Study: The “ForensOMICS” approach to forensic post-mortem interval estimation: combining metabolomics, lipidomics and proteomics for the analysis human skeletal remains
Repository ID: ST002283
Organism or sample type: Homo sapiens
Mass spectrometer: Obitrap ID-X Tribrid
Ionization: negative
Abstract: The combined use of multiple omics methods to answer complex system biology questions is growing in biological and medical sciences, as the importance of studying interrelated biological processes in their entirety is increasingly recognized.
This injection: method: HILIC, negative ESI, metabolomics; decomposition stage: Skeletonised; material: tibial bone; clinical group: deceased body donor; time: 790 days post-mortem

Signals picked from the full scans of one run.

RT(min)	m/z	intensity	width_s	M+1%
2.11	679.464	1.0e5	7	-
2.11	673.578	9.9e4	10	38
2.11	477.357	9.8e4	8	-
2.11	613.110	9.2e4	7	53
2.11	1066.993	8.8e4	3	-
2.11	704.421	8.8e4	5	30
2.11	579.008	8.3e4	5	-
2.11	359.213	7.4e4	8	-
2.11	509.332	7.1e4	11	-
2.11	423.265	6.9e4	3	-
2.11	827.607	6.8e4	5	-
2.11	870.609	6.4e4	10	69
2.11	838.477	6.3e4	4	36
2.11	362.253	6.2e4	6	34
2.11	527.288	5.6e4	11	-
2.11	660.397	5.6e4	5	31
2.11	713.473	4.7e4	7	-
2.11	649.087	4.6e4	8	-
2.11	571.044	4.5e4	8	-
2.11	811.524	4.4e4	7	-
2.11	608.290	4.4e4	8	-
2.11	1143.735	4.2e4	5	57
2.11	625.519	4.2e4	7	-
2.11	749.449	3.9e4	4	-
2.11	1063.702	3.7e4	2	-
2.11	676.560	3.6e4	9	-
2.11	561.302	3.6e4	9	-
2.11	449.326	3.6e4	7	-
2.11	384.273	3.5e4	8	-
2.11	1005.722	3.4e4	5	85
2.11	595.099	3.2e4	7	-
2.11	413.237	3.1e4	9	-
2.11	687.325	3.1e4	5	-
2.11	501.144	2.9e4	8	-
2.11	568.435	2.8e4	4	-
2.11	657.419	2.7e4	3	-
2.11	397.188	2.6e4	5	-
2.11	820.452	2.5e4	7	-
2.11	566.995	2.3e4	16	-
2.11	595.395	2.2e4	4	-
2.11	585.508	2.2e4	9	-
2.12	411.269	3.1e4	14	-
2.12	896.263	2.7e4	4	-
2.13	828.451	3.6e4	4	-
2.13	397.234	3.3e4	8	-
2.13	823.595	3.3e4	6	-
2.13	765.433	2.4e4	4	-
2.13	955.422	2.4e4	4	-
2.14	662.991	7.8e4	6	-
2.14	863.498	6.2e4	8	-
2.14	819.450	4.8e4	9	-
2.14	427.200	4.3e4	12	-
2.14	381.169	3.6e4	6	-
2.14	353.268	2.9e4	9	-
2.14	505.332	2.7e4	6	-
2.14	499.147	2.2e4	12	-
2.14	383.185	2.1e4	5	-
2.14	569.064	2.1e4	4	-
2.15	723.466	1.0e5	9	49
2.15	509.176	8.7e4	14	-
2.15	633.177	7.5e4	13	23
2.15	495.047	5.4e4	9	42
2.15	417.284	4.4e4	9	-
2.15	887.436	4.2e4	11	-
2.15	479.106	3.5e4	8	-
2.15	495.187	2.8e4	9	-
2.15	526.383	2.6e4	3	-
2.15	549.212	2.6e4	10	-
2.15	680.017	2.3e4	5	-
2.15	657.066	2.3e4	3	-
2.16	565.190	1.0e5	13	-
2.16	577.163	5.7e4	8	36
2.16	415.316	5.0e4	6	-
2.16	387.095	3.3e4	5	-
2.16	433.101	3.1e4	5	-
2.16	935.261	3.0e4	4	-
2.16	769.151	2.9e4	6	-
2.16	629.165	2.5e4	5	-
2.16	673.309	2.5e4	3	-
2.17	701.164	5.8e4	5	32
2.17	676.105	5.7e4	6	50
2.17	775.169	4.3e4	5	-
2.17	605.334	3.4e4	4	-
2.17	537.112	3.1e4	5	-
2.17	697.152	2.4e4	2	-
2.17	708.184	2.2e4	6	-
2.18	355.284	7.9e4	13	23
2.18	600.107	5.3e4	5	50
2.18	375.041	4.6e4	11	-
2.18	645.151	4.5e4	5	-
2.18	655.066	4.4e4	18	-
2.18	773.093	4.0e4	9	79
2.18	651.472	3.7e4	7	54
2.18	561.178	3.6e4	14	-
2.18	837.140	3.0e4	6	-
2.18	781.125	2.1e4	3	-
2.19	573.088	3.8e4	5	40
2.19	649.011	3.5e4	5	-
2.19	713.139	3.4e4	3	-
2.19	651.106	2.7e4	5	-
2.19	479.016	2.6e4	8	-
2.19	639.135	2.6e4	4	-
2.19	843.156	2.6e4	4	-
2.20	447.310	6.2e4	7	39
2.20	465.320	6.1e4	10	35
2.20	697.991	3.9e4	6	-
2.20	463.305	3.3e4	10	-
2.20	714.471	3.1e4	7	-
2.20	727.102	3.0e4	6	-
2.20	669.394	2.9e4	10	-
2.20	740.976	2.8e4	5	-
2.20	479.282	2.5e4	6	-
2.20	688.416	2.4e4	7	-
2.20	539.073	2.1e4	10	-
2.21	395.242	5.6e4	5	-
2.21	717.419	2.5e4	6	-
2.21	497.383	2.3e4	5	-
2.23	394.294	8.3e4	5	25
2.23	375.165	3.2e4	5	-
2.23	707.390	3.0e4	5	-
2.23	352.284	3.0e4	9	-
2.23	671.414	2.3e4	5	-
2.23	554.415	2.2e4	5	-
2.24	421.046	5.3e4	9	37
2.25	730.998	9.8e4	6	32
2.25	666.982	3.7e4	6	-
2.25	718.436	3.5e4	6	72
2.25	521.386	3.2e4	6	-
2.25	712.987	2.8e4	5	-
2.25	737.482	2.5e4	6	-
2.25	624.991	2.2e4	4	-
2.26	559.344	8.7e4	37	-
2.26	445.294	4.4e4	5	23
2.26	535.384	3.6e4	8	-
2.26	475.341	2.9e4	9	-
2.26	488.322	2.9e4	25	-
2.26	730.826	2.6e4	18	-
2.27	421.297	7.4e4	49	27
2.27	537.414	5.9e4	5	-
2.27	627.143	5.3e4	6	56
2.27	517.298	4.4e4	11	-
2.27	680.439	3.0e4	6	-
2.27	354.029	2.9e4	17	-
2.27	446.261	2.7e4	8	-
2.27	443.299	2.4e4	10	-
2.28	469.911	3.1e4	10	-
2.28	464.834	2.4e4	5	-
2.28	792.795	2.2e4	14	-
2.28	668.385	5.0e4	6	-
2.28	509.333	3.3e4	7	-
2.28	725.424	3.0e4	5	-
2.28	727.440	2.6e4	5	-
2.29	455.248	7.8e4	24	37
2.29	370.295	2.9e4	6	-
2.29	553.125	2.4e4	11	-
2.30	445.258	9.1e4	37	-
2.30	460.305	6.2e4	7	38
2.30	723.105	2.8e4	16	-
2.30	497.271	2.6e4	5	-
2.31	687.128	6.6e4	4	62
2.32	773.445	3.5e4	5	-
2.33	507.120	8.7e4	5	-
2.33	525.323	3.5e4	7	-
2.33	463.342	3.4e4	11	-
2.33	606.443	3.1e4	5	-
2.33	366.300	3.1e4	8	-
2.33	428.315	2.2e4	7	-
2.34	477.360	8.0e4	6	-
2.34	649.415	2.7e4	5	-
2.34	509.118	2.4e4	4	-
2.34	433.330	2.3e4	11	-
2.34	529.279	2.3e4	6	-
2.35	497.091	5.9e4	5	37
2.35	648.108	3.2e4	5	-
2.35	610.826	2.2e4	14	-
2.36	605.440	5.6e4	6	-
2.36	508.120	4.1e4	6	-
2.36	780.994	2.8e4	8	-
2.36	751.124	2.6e4	8	-
2.37	380.315	4.2e4	11	-
2.37	649.105	4.1e4	6	-
2.37	478.363	3.2e4	6	-
2.37	439.340	2.6e4	5	-
2.38	445.220	2.6e4	18	-
2.39	674.126	5.4e4	5	58
2.39	647.107	4.4e4	6	-
2.39	391.250	3.2e4	7	-
2.39	553.329	2.3e4	18	-
2.40	457.315	5.4e4	5	-
2.40	669.455	5.0e4	4	39
2.40	449.060	4.7e4	7	32
2.40	394.331	4.4e4	7	-
2.40	801.121	4.4e4	7	60
2.40	847.110	3.6e4	11	75
2.40	771.112	2.7e4	3	-
2.40	619.404	2.7e4	9	-
2.41	735.132	6.3e4	6	45
2.41	769.412	3.9e4	6	-
2.41	750.123	3.9e4	6	-
2.41	740.436	2.8e4	6	-
